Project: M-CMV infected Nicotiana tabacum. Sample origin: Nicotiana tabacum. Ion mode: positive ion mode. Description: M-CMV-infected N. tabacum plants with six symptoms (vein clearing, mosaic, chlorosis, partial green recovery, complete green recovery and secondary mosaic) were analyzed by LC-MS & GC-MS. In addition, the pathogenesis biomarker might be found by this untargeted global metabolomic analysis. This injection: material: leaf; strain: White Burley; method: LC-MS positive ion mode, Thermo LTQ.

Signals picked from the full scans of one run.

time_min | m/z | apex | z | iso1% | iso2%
2.89 | 484.4 | 2.1e4 | - | - | -
2.89 | 416.3 | 1.9e4 | - | - | -
2.89 | 457.3 | 1.7e4 | - | - | -
2.89 | 80.2 | 1.6e4 | - | - | -
2.89 | 578.6 | 1.6e4 | - | - | -
2.90 | 222.1 | 5.9e4 | - | - | -
2.90 | 392.1 | 3.7e4 | - | - | -
2.90 | 178.1 | 3.0e4 | - | - | -
2.90 | 539.3 | 2.0e4 | - | - | -
2.90 | 326.2 | 2.0e4 | - | - | -
2.90 | 227.1 | 1.8e4 | - | - | -
2.90 | 368.2 | 1.8e4 | - | - | -
2.90 | 223.1 | 1.6e4 | - | - | -
2.90 | 341.3 | 1.6e4 | - | - | -
2.90 | 241.2 | 1.5e4 | - | - | -
2.91 | 705.5 | 6.2e4 | 1 | 29 | -
2.91 | 317.3 | 5.5e4 | 1 | 30 | 12
2.91 | 166.1 | 4.8e4 | - | - | -
2.91 | 394.2 | 2.6e4 | - | - | -
2.91 | 518.2 | 2.8e4 | - | - | -
2.91 | 699.4 | 2.0e4 | - | - | -
2.91 | 451.3 | 1.6e4 | 1 | 44 | -
2.91 | 438.2 | 1.5e4 | - | - | -
2.92 | 343.3 | 7.2e4 | 1 | 22 | -
2.92 | 321.1 | 6.8e4 | 1 | 35 | -
2.92 | 400.5 | 2.2e4 | - | - | -
2.92 | 240.2 | 2.0e4 | - | - | -
2.93 | 462.1 | 3.4e4 | - | - | -
2.93 | 239.2 | 2.6e4 | - | - | -
2.94 | 430.1 | 4.1e4 | - | - | -
2.94 | 346.2 | 3.6e4 | - | - | -
2.94 | 94.1 | 3.4e4 | - | - | -
2.94 | 457.7 | 2.2e4 | - | - | -
2.94 | 435.3 | 2.1e4 | - | - | -
2.94 | 458.1 | 2.3e4 | - | - | -
2.94 | 576.4 | 1.7e4 | 1 | 36 | -
2.94 | 782.3 | 1.5e4 | - | - | -
2.95 | 409.3 | 6.2e4 | - | - | -
2.95 | 659.4 | 1.9e4 | - | - | -
2.96 | 365.2 | 5.0e4 | - | - | -
2.96 | 360.1 | 4.2e4 | - | - | -
2.96 | 690.1 | 2.5e4 | 1 | 52 | -
2.96 | 399.3 | 3.6e4 | - | - | -
2.96 | 536.1 | 2.8e4 | - | - | -
2.96 | 251.3 | 2.3e4 | - | - | -
2.96 | 125.0 | 1.8e4 | - | - | -
2.96 | 528.3 | 1.5e4 | - | - | -
2.96 | 534.9 | 1.5e4 | - | - | -
2.96 | 460.2 | 1.4e4 | - | - | -
2.97 | 262.7 | 5.1e4 | - | - | -
2.97 | 401.2 | 3.5e4 | - | - | -
2.97 | 289.6 | 2.3e4 | - | - | -
2.98 | 263.0 | 3.7e4 | - | - | -
2.98 | 431.3 | 3.6e4 | - | - | -
2.98 | 376.0 | 2.6e4 | - | - | -
2.98 | 375.1 | 2.6e4 | - | - | -
2.98 | 590.0 | 2.5e4 | - | - | -
2.98 | 369.2 | 2.3e4 | - | - | -
2.98 | 612.1 | 2.1e4 | - | - | -
2.98 | 512.9 | 2.0e4 | 1 | 47 | -
2.98 | 544.3 | 1.9e4 | - | - | -
2.98 | 262.2 | 1.6e4 | - | - | -
2.98 | 783.3 | 1.4e4 | - | - | -
2.98 | 733.8 | 6.2e4 | 1 | 45 | -
2.98 | 266.1 | 6.2e4 | - | - | -
2.98 | 318.8 | 5.7e4 | 1 | 26 | -
2.98 | 316.2 | 4.9e4 | - | - | -
2.98 | 611.7 | 4.7e4 | - | - | -
2.98 | 731.7 | 4.7e4 | - | - | -
2.98 | 482.4 | 4.1e4 | - | - | -
2.98 | 359.3 | 3.7e4 | - | - | -
2.98 | 277.0 | 3.7e4 | - | - | -
2.98 | 582.0 | 3.6e4 | - | - | -
2.98 | 602.2 | 3.4e4 | 1 | 38 | -
2.98 | 735.8 | 3.2e4 | 1 | 45 | -
2.98 | 368.7 | 2.8e4 | - | - | -
2.98 | 275.0 | 2.5e4 | - | - | -
2.98 | 604.1 | 2.5e4 | - | - | -
2.98 | 575.6 | 2.4e4 | - | - | -
2.98 | 328.0 | 2.1e4 | - | - | -
2.98 | 329.9 | 1.8e4 | - | - | -
2.98 | 521.4 | 1.5e4 | - | - | -
2.99 | 268.0 | 7.6e4 | 1 | 16 | -
2.99 | 521.9 | 6.2e4 | 1 | 55 | -
2.99 | 732.7 | 4.2e4 | - | - | -
2.99 | 509.4 | 2.9e4 | - | - | -
2.99 | 274.2 | 2.1e4 | - | - | -
2.99 | 558.4 | 1.7e4 | - | - | -
2.99 | 781.9 | 1.6e4 | - | - | -
2.99 | 374.3 | 1.6e4 | - | - | -
2.99 | 534.2 | 1.5e4 | - | - | -
3.00 | 216.1 | 3.7e4 | - | - | -
3.00 | 798.1 | 3.0e4 | 1 | 37 | -
3.00 | 231.2 | 2.9e4 | - | - | -
3.00 | 505.1 | 2.5e4 | - | - | -
3.00 | 303.5 | 2.4e4 | - | - | -
3.00 | 629.2 | 1.9e4 | - | - | -
3.00 | 570.0 | 1.8e4 | - | - | -
3.00 | 503.3 | 1.5e4 | - | - | -
3.01 | 632.0 | 7.2e4 | 1 | 40 | -
3.01 | 630.0 | 6.8e4 | 1 | 43 | -
3.01 | 469.4 | 5.0e4 | 1 | 38 | -
3.01 | 403.3 | 4.1e4 | - | - | -
3.01 | 510.3 | 2.5e4 | - | - | -
3.01 | 346.2 | 2.4e4 | - | - | -
3.01 | 386.4 | 3.1e4 | - | - | -
3.01 | 207.2 | 3.0e4 | - | - | -
3.01 | 485.7 | 1.9e4 | - | - | -
3.01 | 789.7 | 1.8e4 | - | - | -
3.01 | 441.1 | 1.6e4 | - | - | -
3.02 | 432.0 | 3.0e4 | - | - | -
3.02 | 790.2 | 2.8e4 | - | - | -
3.02 | 225.2 | 2.5e4 | - | - | -
3.02 | 463.2 | 1.8e4 | - | - | -
3.02 | 515.4 | 1.6e4 | - | - | -
3.03 | 536.1 | 3.6e4 | - | - | -
3.03 | 605.1 | 3.5e4 | - | - | -
3.03 | 430.2 | 2.8e4 | - | - | -
3.03 | 313.9 | 2.2e4 | - | - | -
3.03 | 538.1 | 2.2e4 | - | - | -
3.03 | 517.8 | 2.0e4 | - | - | -
3.03 | 313.1 | 1.4e4 | - | - | -
3.03 | 218.1 | 7.8e4 | - | - | -
3.03 | 219.1 | 6.1e4 | - | - | -
3.03 | 414.0 | 4.3e4 | - | - | -
3.03 | 392.2 | 3.3e4 | - | - | -
3.03 | 537.1 | 3.2e4 | - | - | -
3.03 | 429.4 | 3.1e4 | - | - | -
3.03 | 576.1 | 2.9e4 | - | - | -
3.03 | 220.1 | 2.8e4 | - | - | -
3.03 | 212.2 | 2.8e4 | - | - | -
3.03 | 295.2 | 2.7e4 | - | - | -
3.03 | 505.5 | 2.2e4 | - | - | -
3.03 | 431.6 | 2.1e4 | - | - | -
3.03 | 394.3 | 1.9e4 | - | - | -
3.03 | 499.2 | 1.7e4 | - | - | -
3.03 | 393.2 | 1.6e4 | - | - | -
3.03 | 500.3 | 1.5e4 | - | - | -
3.04 | 432.4 | 7.8e4 | 1 | 27 | -
3.04 | 142.0 | 5.8e4 | - | - | -
3.04 | 553.0 | 5.5e4 | - | - | -
3.04 | 483.1 | 5.3e4 | 1 | 36 | -
3.04 | 559.4 | 4.9e4 | 1 | 33 | -
3.04 | 569.2 | 2.6e4 | - | - | -
3.04 | 482.2 | 1.9e4 | - | - | -
3.04 | 321.2 | 1.7e4 | - | - | -
3.04 | 669.6 | 1.7e4 | - | - | -
3.04 | 525.4 | 1.5e4 | - | - | -
3.04 | 754.3 | 1.5e4 | 1 | 68 | -
3.05 | 606.1 | 7.5e4 | 1 | 62 | -
3.05 | 792.3 | 4.2e4 | - | - | -
3.05 | 491.2 | 2.8e4 | - | - | -
3.05 | 626.3 | 2.6e4 | - | - | -
3.05 | 567.9 | 1.9e4 | - | - | -
3.05 | 286.3 | 1.8e4 | - | - | -
3.05 | 343.4 | 1.8e4 | - | - | -
3.05 | 330.2 | 1.6e4 | - | - | -
3.05 | 389.1 | 6.0e4 | - | - | -
3.05 | 227.2 | 4.6e4 | - | - | -
3.05 | 793.0 | 4.3e4 | - | - | -
3.05 | 442.2 | 3.9e4 | - | - | -
3.05 | 473.4 | 3.0e4 | 1 | 40 | -
3.05 | 488.1 | 3.0e4 | - | - | -
3.05 | 586.1 | 2.3e4 | - | - | -
3.05 | 190.1 | 2.2e4 | - | - | -
3.06 | 443.4 | 5.4e4 | 1 | 33 | -
3.06 | 404.2 | 2.4e4 | - | - | -
3.06 | 143.1 | 2.2e4 | - | - | -
3.06 | 572.3 | 2.1e4 | 1 | 58 | -
3.06 | 685.4 | 1.6e4 | - | - | -
3.07 | 307.2 | 2.2e4 | - | - | -
3.07 | 131.0 | 1.5e4 | - | - | -
3.07 | 496.4 | 4.7e4 | - | - | -
3.07 | 493.1 | 4.5e4 | - | - | -
3.07 | 807.4 | 2.8e4 | - | - | -
3.07 | 498.4 | 2.7e4 | - | - | -
3.07 | 256.2 | 1.9e4 | - | - | -
3.07 | 692.3 | 1.5e4 | - | - | -
3.08 | 638.1 | 6.2e4 | 1 | 26 | -
3.08 | 492.1 | 5.4e4 | - | - | -
3.08 | 162.1 | 4.0e4 | - | - | -
3.08 | 375.3 | 3.4e4 | - | - | -
3.08 | 497.4 | 2.9e4 | - | - | -
3.08 | 668.7 | 2.1e4 | - | - | -
3.08 | 486.7 | 1.9e4 | - | - | -
3.08 | 643.5 | 1.8e4 | - | - | -
3.09 | 337.2 | 6.9e4 | 1 | 25 | -
3.09 | 332.1 | 4.0e4 | - | - | -
3.09 | 262.2 | 1.9e4 | - | - | -
3.10 | 736.1 | 4.3e4 | 1 | 52 | -
3.10 | 123.0 | 2.0e4 | - | - | -
3.10 | 322.2 | 1.5e4 | - | - | -
3.10 | 327.2 | 1.4e4 | - | - | -
3.10 | 482.4 | 2.1e4 | - | - | -
3.10 | 478.2 | 1.7e4 | - | - | -
3.10 | 351.2 | 1.5e4 | - | - | -
3.11 | 495.1 | 2.1e4 | - | - | -
3.11 | 290.1 | 1.6e4 | - | - | -
3.11 | 233.2 | 1.4e4 | - | - | -
3.12 | 523.1 | 5.8e4 | 1 | 23 | -
